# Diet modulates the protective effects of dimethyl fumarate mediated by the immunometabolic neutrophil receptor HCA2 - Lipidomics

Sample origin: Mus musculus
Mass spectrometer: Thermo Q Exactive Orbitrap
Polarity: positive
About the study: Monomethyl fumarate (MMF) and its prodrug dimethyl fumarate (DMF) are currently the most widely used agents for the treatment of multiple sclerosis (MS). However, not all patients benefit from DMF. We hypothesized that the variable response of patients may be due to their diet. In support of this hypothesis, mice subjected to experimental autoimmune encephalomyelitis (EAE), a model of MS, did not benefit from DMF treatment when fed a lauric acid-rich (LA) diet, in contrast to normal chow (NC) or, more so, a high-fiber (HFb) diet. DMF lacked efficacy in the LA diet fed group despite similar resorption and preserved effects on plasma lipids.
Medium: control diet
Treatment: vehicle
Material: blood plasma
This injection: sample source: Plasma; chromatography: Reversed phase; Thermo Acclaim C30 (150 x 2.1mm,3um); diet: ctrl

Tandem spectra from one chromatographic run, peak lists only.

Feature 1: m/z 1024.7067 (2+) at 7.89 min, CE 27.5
mz,intensity
177.112,4
187.084,3
187.279,3
249.311,4
309.279,100
310.284,8
411.622,5
475.053,5
588.705,6
727.968,5
1132.744,6
1451.300,6

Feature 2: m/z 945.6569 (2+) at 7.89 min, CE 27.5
mz,intensity
133.086,25
144.273,6
177.112,10
185.869,9
202.061,6
206.077,6
206.656,7
283.264,72
309.280,100
311.297,10
381.839,11
628.306,11
765.938,13

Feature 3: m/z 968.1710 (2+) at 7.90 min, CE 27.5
mz,intensity
133.086,26
141.298,8
148.067,8
158.498,10
169.551,9
223.924,10
230.902,11
283.265,46
309.280,100
333.121,12
403.102,12
570.418,16
716.665,15
1099.004,15
1350.555,17

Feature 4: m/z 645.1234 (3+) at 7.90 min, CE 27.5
mz,intensity
137.460,49
188.608,64
247.592,71
282.887,63
309.278,84
316.350,68
319.997,75
379.781,77
415.545,72
658.146,100
663.691,81
970.810,95

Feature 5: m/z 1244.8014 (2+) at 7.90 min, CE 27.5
mz,intensity
185.924,27
359.151,41
585.360,41
621.489,93
622.485,43
745.486,73
804.558,100
958.430,43
963.108,40
1290.507,57
1861.255,60

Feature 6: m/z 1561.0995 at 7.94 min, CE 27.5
mz,intensity
146.982,68
184.074,100
198.089,15
215.903,6
370.072,7
375.042,9
396.760,8
435.478,8
574.492,12
595.471,52
596.476,34
599.507,12
621.489,49
622.485,40
719.461,23
720.470,20
745.484,24
746.487,16
778.540,29
804.557,22
805.551,14
812.074,9
1166.634,12
1361.220,9
1540.672,10

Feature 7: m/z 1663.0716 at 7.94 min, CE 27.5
mz,intensity
146.982,36
184.074,25
465.243,5
593.484,5
599.508,15
620.473,6
621.487,100
745.480,36
804.555,30
831.101,4
862.528,5

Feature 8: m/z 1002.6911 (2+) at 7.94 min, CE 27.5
mz,intensity
177.113,4
184.074,4
309.280,100
310.283,14
495.564,2
552.744,3
832.339,3
915.724,3
1042.343,3
1734.529,3

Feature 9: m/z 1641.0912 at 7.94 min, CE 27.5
mz,intensity
125.000,3
184.074,100
782.571,3

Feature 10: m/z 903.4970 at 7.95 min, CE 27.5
mz,intensity
87.045,3
89.060,10
91.951,10
131.070,2
133.086,5
173.969,2
268.980,4
286.991,100
288.721,2
305.003,5
309.279,6
310.285,3
328.018,5
390.083,2
485.202,4
903.501,19

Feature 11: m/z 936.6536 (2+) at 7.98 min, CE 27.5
mz,intensity
133.086,11
177.113,4
309.280,100
310.283,17

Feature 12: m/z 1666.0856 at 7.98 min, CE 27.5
mz,intensity
146.982,27
177.013,5
179.801,5
184.074,100
198.032,6
209.586,6
237.754,6
242.221,7
268.552,6
406.872,8
492.676,9
586.271,8
621.489,23
622.491,19
623.493,12
745.491,10
746.488,11
804.562,11
1597.961,10

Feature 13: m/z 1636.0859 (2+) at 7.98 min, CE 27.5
mz,intensity
257.493,8
279.750,8
302.985,9
346.397,9
480.288,12
567.665,11
599.506,17
621.489,100
622.492,14
716.629,12
739.835,11
745.479,50
746.491,19
778.523,16
804.551,65
805.562,28
991.363,10
3251.787,14

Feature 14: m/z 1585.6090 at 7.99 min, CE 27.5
mz,intensity
146.982,47
184.074,17
185.184,2
188.781,3
198.090,8
351.742,3
409.480,3
465.241,4
599.507,22
599.608,3
619.469,25
620.473,17
621.487,100
622.487,18
743.470,10
744.466,6
745.479,40
746.479,8
802.539,7
803.544,7
804.555,32
1165.963,4

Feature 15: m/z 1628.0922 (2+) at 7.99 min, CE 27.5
mz,intensity
367.875,25
508.274,22
595.471,26
621.492,100
745.480,74
746.482,44
783.050,35
804.558,78
805.557,37
839.010,27
1038.229,31
1318.834,30
1976.506,33
2063.761,36

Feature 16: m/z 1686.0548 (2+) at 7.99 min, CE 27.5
mz,intensity
297.457,13
324.492,11
353.595,11
595.472,27
621.487,100
622.493,45
681.374,17
745.486,53
746.484,38
779.525,19
804.554,91
805.561,39
1455.438,17
3366.399,18

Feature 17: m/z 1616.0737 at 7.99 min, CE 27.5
mz,intensity
112.619,5
146.982,20
177.952,6
184.074,100
195.041,7
204.953,6
213.277,7
216.415,7
217.549,8
263.181,8
285.116,8
491.177,8
606.802,10
621.492,21
670.948,9
745.481,17
896.347,10
1010.256,11

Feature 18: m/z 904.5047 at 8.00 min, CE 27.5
mz,intensity
89.060,41
91.948,28
91.954,37
133.086,13
235.884,12
286.991,100
295.844,13
305.982,16
309.279,34
321.374,13
359.801,16
410.368,12
645.410,14

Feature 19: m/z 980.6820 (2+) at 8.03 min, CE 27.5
mz,intensity
177.112,6
309.280,100
310.283,16
311.293,4
521.996,2
1299.776,3

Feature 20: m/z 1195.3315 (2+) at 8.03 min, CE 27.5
mz,intensity
198.088,3
263.235,2
337.801,2
465.242,6
496.033,2
528.766,3
595.468,2
599.506,19
600.511,8
619.466,4
621.487,100
622.491,30
745.481,51
746.483,16
804.553,52
805.557,22
896.683,3
1114.622,3
1138.654,3
1139.021,3
1467.281,3
1866.023,3
2003.050,3

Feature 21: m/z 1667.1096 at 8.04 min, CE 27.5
mz,intensity
146.982,3
166.673,3
184.074,100
296.318,2
303.351,2
501.377,3
621.482,5

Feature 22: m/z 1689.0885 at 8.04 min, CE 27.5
mz,intensity
146.983,49
148.553,6
151.793,7
167.424,8
184.074,21
246.148,8
383.801,10
428.181,11
599.507,24
621.489,100
745.486,39
804.547,46

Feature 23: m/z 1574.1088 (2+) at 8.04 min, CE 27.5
mz,intensity
228.636,17
234.409,15
295.813,22
318.215,19
325.092,21
393.323,21
573.807,23
599.516,24
621.488,100
622.495,71
693.477,26
745.485,71
746.487,38
747.499,27
789.875,26
791.545,41
804.561,80
805.558,81
990.469,28
1414.839,28
1827.972,26

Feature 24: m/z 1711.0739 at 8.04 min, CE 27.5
mz,intensity
125.355,11
129.325,10
141.113,9
146.982,59
155.366,9
156.065,8
180.048,11
599.506,24
621.488,100
622.495,40
693.432,19
745.487,48
746.475,18
804.565,36
846.813,21
989.855,17

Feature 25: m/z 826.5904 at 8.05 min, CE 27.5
mz,intensity
81.071,2
86.097,8
89.060,5
91.952,10
133.087,5
146.982,3
184.074,100
309.281,5
463.729,2
643.458,2
643.532,3
809.532,3

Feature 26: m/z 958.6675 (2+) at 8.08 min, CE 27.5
mz,intensity
133.086,15
177.112,4
309.280,100
310.283,19

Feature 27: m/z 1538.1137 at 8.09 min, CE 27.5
mz,intensity
125.000,3
184.074,100
198.089,3
1102.165,2

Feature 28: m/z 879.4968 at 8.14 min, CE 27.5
mz,intensity
69.070,3
77.907,2
87.045,3
89.060,12
91.948,6
91.954,6
133.086,6
144.009,2
146.983,5
151.904,3
283.263,14
286.991,100
305.002,4
309.280,13
487.408,3
624.499,3
720.992,3
879.502,22

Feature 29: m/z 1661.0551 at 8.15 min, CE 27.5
mz,intensity
143.655,23
146.982,83
156.093,21
169.566,20
237.334,31
599.506,47
621.489,100
745.492,45
979.128,35
998.368,37
1114.757,40
1283.966,38

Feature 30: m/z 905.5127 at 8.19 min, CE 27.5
mz,intensity
87.044,4
89.060,12
91.950,12
133.087,4
204.975,4
286.991,100
305.001,5
309.281,6
537.480,4
613.876,4
623.254,4
716.017,4
722.523,5
749.310,4
827.419,4
905.520,18

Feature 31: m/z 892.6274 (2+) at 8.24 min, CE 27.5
mz,intensity
133.086,11
177.112,3
309.279,100
310.283,5

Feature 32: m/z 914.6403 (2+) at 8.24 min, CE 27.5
mz,intensity
133.086,13
146.982,4
177.113,4
309.280,100
310.284,5
419.230,2
595.471,15
719.462,10
778.543,11
831.979,2
914.642,3
1161.247,3
1295.867,2
1582.383,2

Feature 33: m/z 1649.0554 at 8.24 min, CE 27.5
mz,intensity
146.982,97
171.435,19
182.488,23
238.542,24
243.803,25
257.848,24
490.576,27
621.489,100
1124.257,35
1239.842,34
1374.040,40
1531.856,34
1589.905,44

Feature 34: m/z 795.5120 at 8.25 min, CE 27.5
mz,intensity
86.097,5
184.074,100
185.077,12

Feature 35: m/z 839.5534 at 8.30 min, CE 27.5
mz,intensity
81.070,37
91.953,100
133.087,43
146.983,84
184.074,46
195.079,31
309.279,36
334.934,30
656.510,40
669.794,32
779.542,44
780.517,35

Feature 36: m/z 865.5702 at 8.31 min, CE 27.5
mz,intensity
63.961,21
89.060,75
91.952,100
133.087,38
184.075,85
309.281,78
547.269,32

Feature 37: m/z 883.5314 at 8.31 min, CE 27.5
mz,intensity
89.060,22
91.948,37
91.955,27
118.835,8
133.086,11
136.112,7
184.074,89
283.020,100
309.279,19
455.120,10
509.834,8
601.520,11
866.705,9
869.496,9

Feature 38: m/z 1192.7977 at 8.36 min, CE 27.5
mz,intensity
91.953,14
203.107,6
206.938,3
259.170,100
861.476,3
1059.758,3

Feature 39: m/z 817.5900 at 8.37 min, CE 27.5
mz,intensity
86.097,4
89.060,3
91.949,7
125.000,3
184.074,100
185.077,13
309.280,3
387.735,2

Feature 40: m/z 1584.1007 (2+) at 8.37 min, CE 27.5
mz,intensity
252.749,2
438.719,2
542.493,31
543.497,13
595.474,13
623.508,7
624.511,5
645.488,100
646.490,53
647.495,11
666.485,40
667.487,23
668.503,3
719.465,9
725.559,21
726.566,14
769.479,46
770.481,31
771.494,7
778.539,11
821.995,3
828.553,52
829.561,32
830.563,10
1217.217,3
1885.119,3
2112.615,3

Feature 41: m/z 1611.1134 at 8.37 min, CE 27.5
mz,intensity
125.000,3
146.982,3
184.074,100
645.487,5
646.493,3
769.482,2
806.570,5

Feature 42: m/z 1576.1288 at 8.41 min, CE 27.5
mz,intensity
125.000,3
184.074,100
770.571,2

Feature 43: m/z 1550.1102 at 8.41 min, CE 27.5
mz,intensity
125.000,3
184.074,100
198.089,2
806.574,2

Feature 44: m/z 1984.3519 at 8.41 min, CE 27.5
mz,intensity
184.074,100
185.077,3
478.332,2
806.568,3
1722.983,2

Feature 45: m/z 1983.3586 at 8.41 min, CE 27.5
mz,intensity
184.074,100
198.090,4
212.010,2
323.557,2
404.056,3
448.945,2
478.330,4
550.332,8
623.506,3
806.573,5

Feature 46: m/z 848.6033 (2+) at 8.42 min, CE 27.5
mz,intensity
118.906,2
125.000,3
133.086,10
162.265,3
167.670,2
177.113,4
184.074,38
193.840,3
216.538,3
309.280,100
310.283,10
649.506,5
662.924,4

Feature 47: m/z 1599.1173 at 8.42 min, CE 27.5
mz,intensity
134.469,7
137.388,7
138.104,7
146.982,21
182.208,9
184.074,100
190.561,8
225.989,9
263.227,10
276.507,10
347.308,12
542.501,13
575.620,11
645.490,36
646.491,17
769.489,25
898.326,13

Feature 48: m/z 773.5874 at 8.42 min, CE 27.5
mz,intensity
67.055,4
91.949,9
91.955,6
93.070,3
107.085,3
117.071,4
125.001,3
184.074,100
185.078,34
186.078,23
186.974,3
187.081,3
383.247,4
385.275,6
386.279,9
395.458,4

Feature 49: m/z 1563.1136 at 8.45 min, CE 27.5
mz,intensity
125.000,2
184.074,100
185.077,6

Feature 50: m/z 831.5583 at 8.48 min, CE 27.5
mz,intensity
86.097,16
87.100,2
91.952,6
146.982,20
148.987,2
184.074,100
185.077,3
309.279,2
626.514,3
646.487,4
647.490,7
648.499,20
772.491,3

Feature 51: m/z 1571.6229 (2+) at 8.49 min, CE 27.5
mz,intensity
226.998,4
234.619,5
292.267,4
312.116,4
399.426,4
542.494,31
543.499,7
550.331,9
598.291,5
623.505,8
645.487,100
646.494,22
666.485,54
667.490,8
695.762,5
725.559,30
769.481,72
770.482,14
787.810,6
806.571,27
807.592,7
828.555,71
829.564,15
872.471,7
1149.602,6
1473.948,6
2178.177,7
2249.627,7
